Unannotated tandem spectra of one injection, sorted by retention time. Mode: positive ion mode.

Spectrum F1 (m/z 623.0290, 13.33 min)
103.0044, 33
110.9956, 27
114.8932, 27
115.0872, 31
116.9522, 32
148.0983, 32
221.9411, 34
247.9366, 30
269.9913, 28
280.8977, 26
282.2888, 29
311.8546, 32
367.7507, 26
372.3318, 27
397.2375, 28
413.9865, 68
414.9868, 26
415.9730, 49
416.9653, 28
429.6724, 29
475.9933, 51
476.8920, 26
477.9947, 33
491.8010, 27
537.7203, 25
558.0181, 33
580.3945, 26
623.0309, 100

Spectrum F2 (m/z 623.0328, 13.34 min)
95.0828, 26
115.0862, 21
146.0925, 24
168.9739, 27
202.1020, 28
229.9187, 25
242.8517, 21
266.0959, 21
287.9480, 26
289.9456, 24
294.2120, 21
305.2461, 27
308.2879, 23
311.9425, 23
333.2875, 23
335.9565, 31
370.3248, 21
370.8299, 21
415.9657, 24
416.9696, 21
475.9981, 22
477.9954, 61
487.6968, 25
517.9916, 21
540.0046, 100
558.0917, 22
615.9203, 23
623.0330, 81

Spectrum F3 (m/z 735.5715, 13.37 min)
64.0816, 13
97.0604, 12
124.8683, 13
145.0013, 14
178.9677, 13
182.9091, 10
184.0736, 100
185.0706, 14
242.9850, 12
377.7678, 10
379.2648, 14
419.1319, 10
467.8756, 10
468.3487, 10
509.1352, 12
535.6207, 11
562.5090, 9
564.7130, 11
584.1123, 14
591.5359, 12
591.8003, 10
592.5410, 17
600.0692, 9
607.9886, 10
612.6736, 15
630.6048, 10
644.0090, 13
680.4737, 10

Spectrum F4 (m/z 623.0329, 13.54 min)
125.9945, 17
184.9630, 17
185.0468, 17
207.9478, 14
269.9485, 28
312.9223, 21
393.9720, 24
404.2486, 18
413.9686, 26
414.9770, 22
415.9711, 49
431.4455, 18
433.4090, 16
455.9838, 15
456.2567, 19
458.7738, 17
463.7346, 15
475.9919, 17
477.9995, 36
483.7924, 19
487.4063, 19
512.0314, 17
540.0048, 81
541.0115, 30
558.0193, 66
559.0079, 28
602.2759, 14
623.0284, 100

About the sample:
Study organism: Homo sapiens
MS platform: maXis
Preparation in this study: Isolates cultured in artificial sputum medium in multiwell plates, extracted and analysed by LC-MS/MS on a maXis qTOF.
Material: culture
Medium: artificial sputum medium
Project: CF Strains ASM Media
